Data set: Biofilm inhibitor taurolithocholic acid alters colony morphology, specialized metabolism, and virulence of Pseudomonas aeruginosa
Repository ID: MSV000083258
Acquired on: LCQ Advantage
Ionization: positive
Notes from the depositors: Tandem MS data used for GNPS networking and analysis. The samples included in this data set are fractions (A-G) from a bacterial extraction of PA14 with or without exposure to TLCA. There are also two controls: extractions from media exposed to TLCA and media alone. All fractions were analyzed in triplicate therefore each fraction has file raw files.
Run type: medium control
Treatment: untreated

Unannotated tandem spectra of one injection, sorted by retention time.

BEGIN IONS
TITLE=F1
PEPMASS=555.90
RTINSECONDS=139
251.23 135
260.59 102
279.64 133
327.01 208
343.09 222
350.86 304
359.83 229
413.61 173
423.59 188
481.87 130
499.79 142
524.16 157
546.67 490
555.83 999
END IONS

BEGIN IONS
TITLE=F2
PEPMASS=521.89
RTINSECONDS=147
278.47 133
287.82 150
298.73 136
300.68 143
301.45 228
374.10 214
390.78 999
408.95 204
409.65 686
422.23 107
475.76 613
486.52 130
511.29 176
522.05 240
END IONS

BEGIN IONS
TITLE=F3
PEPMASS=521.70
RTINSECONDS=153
290.93 90
298.64 184
300.75 188
314.32 142
333.57 124
360.20 115
393.63 95
395.27 317
409.67 221
416.30 194
420.84 289
432.69 140
504.73 232
522.07 999
END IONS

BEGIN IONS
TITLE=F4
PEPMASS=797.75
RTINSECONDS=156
609.00 431
617.72 999
779.94 45
797.51 820
END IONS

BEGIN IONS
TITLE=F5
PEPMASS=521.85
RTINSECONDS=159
291.83 272
295.49 224
327.79 312
334.01 244
351.03 386
355.88 999
361.91 475
395.15 982
398.91 359
409.64 819
477.79 730
490.00 673
504.30 640
521.82 691
END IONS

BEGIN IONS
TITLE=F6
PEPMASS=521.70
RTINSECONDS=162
204.48 273
298.20 362
316.95 213
337.41 150
393.88 273
395.36 615
406.04 631
407.00 118
409.64 959
415.67 497
490.84 348
503.09 516
504.32 558
521.85 999
END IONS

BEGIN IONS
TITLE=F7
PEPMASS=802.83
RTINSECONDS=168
472.00 205
502.93 142
539.14 152
540.20 122
771.04 306
775.15 55
803.08 999
END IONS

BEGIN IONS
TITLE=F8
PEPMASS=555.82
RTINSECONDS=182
260.45 30
278.18 57
327.63 119
354.85 83
371.59 58
390.61 999
408.89 36
411.44 39
439.70 31
496.83 55
523.59 68
529.01 42
END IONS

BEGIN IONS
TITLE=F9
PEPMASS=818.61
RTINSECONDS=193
315.71 999
427.85 381
444.63 108
503.70 368
595.99 78
698.68 72
735.65 114
816.94 165
END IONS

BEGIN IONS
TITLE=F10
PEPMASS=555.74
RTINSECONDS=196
241.67 111
315.34 471
323.08 257
325.66 88
351.22 219
371.51 517
372.80 133
390.83 999
432.44 80
457.90 89
478.78 129
484.52 296
520.94 76
537.26 179
END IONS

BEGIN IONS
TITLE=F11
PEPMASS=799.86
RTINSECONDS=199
380.70 147
393.15 126
547.02 345
582.59 105
687.98 456
755.02 999
763.08 409
END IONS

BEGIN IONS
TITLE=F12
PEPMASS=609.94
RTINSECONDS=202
238.58 63
284.52 113
298.32 134
354.73 999
370.76 62
372.55 35
386.35 103
576.53 110
592.33 72
609.81 368
END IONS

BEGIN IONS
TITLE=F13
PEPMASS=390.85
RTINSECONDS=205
148.85 999
166.62 528
180.57 33
259.41 39
260.40 255
278.64 874
END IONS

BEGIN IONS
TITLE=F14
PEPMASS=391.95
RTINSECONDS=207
112.55 41
148.87 648
166.67 260
259.44 85
260.39 693
278.64 999
279.56 52
END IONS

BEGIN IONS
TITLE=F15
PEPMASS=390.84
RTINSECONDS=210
112.63 46
148.86 999
162.95 44
166.64 434
260.36 254
278.59 904
END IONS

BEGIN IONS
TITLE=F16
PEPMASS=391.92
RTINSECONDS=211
112.44 85
148.87 713
166.69 289
258.84 53
259.48 35
260.35 737
277.70 33
278.62 999
END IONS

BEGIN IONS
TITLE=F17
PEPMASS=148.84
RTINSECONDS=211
85.60 26
100.58 25
116.54 136
119.56 21
121.51 11
134.45 36
148.87 999
END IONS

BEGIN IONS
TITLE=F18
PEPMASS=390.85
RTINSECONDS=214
112.49 73
148.86 999
166.62 582
260.32 361
277.78 49
278.64 784
END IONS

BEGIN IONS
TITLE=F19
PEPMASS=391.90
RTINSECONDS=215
112.57 53
148.86 724
166.62 350
259.59 153
260.43 574
277.77 33
278.62 999
279.72 30
END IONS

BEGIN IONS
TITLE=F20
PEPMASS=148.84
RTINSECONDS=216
72.21 16
85.81 25
100.32 24
100.92 10
102.51 21
116.39 51
122.01 11
130.52 90
148.82 999
END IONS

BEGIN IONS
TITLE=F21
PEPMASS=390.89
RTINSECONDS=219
112.52 31
148.86 999
166.63 388
180.66 43
260.39 252
278.63 800
END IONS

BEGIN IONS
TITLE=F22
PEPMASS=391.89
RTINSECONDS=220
112.43 53
148.87 746
166.63 314
259.47 97
260.40 606
277.76 35
278.60 999
END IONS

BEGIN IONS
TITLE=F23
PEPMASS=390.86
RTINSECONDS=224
112.45 41
148.85 999
162.79 51
166.65 598
180.66 37
260.44 266
278.62 884
END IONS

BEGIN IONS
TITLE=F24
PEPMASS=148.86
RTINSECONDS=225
72.79 22
78.74 12
100.45 66
104.79 22
116.48 139
121.98 49
130.53 82
131.63 22
132.69 16
134.18 45
148.84 999
END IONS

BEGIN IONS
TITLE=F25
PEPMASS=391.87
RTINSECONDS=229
112.39 73
148.86 698
166.65 292
258.51 44
259.30 62
260.34 686
278.02 53
278.65 999
END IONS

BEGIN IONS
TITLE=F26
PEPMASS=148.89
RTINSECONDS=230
85.93 14
104.88 10
113.72 11
116.62 29
132.92 10
134.22 36
148.81 999
END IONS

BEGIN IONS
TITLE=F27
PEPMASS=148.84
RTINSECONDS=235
85.62 16
116.30 20
130.78 32
134.49 15
148.78 999
END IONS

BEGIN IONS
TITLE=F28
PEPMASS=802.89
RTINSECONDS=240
292.85 196
338.90 175
413.02 961
444.18 118
504.26 171
559.02 238
607.55 999
697.31 316
733.66 446
755.50 296
758.03 162
787.62 212
END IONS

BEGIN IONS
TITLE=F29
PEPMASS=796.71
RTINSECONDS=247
667.86 246
737.19 999
739.79 551
764.36 420
END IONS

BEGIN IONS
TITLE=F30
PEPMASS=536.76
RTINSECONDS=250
228.83 98
290.98 94
303.12 246
313.75 636
341.02 107
381.01 138
404.74 412
435.41 244
473.42 189
503.06 560
503.80 231
518.53 801
519.53 999
536.94 342
END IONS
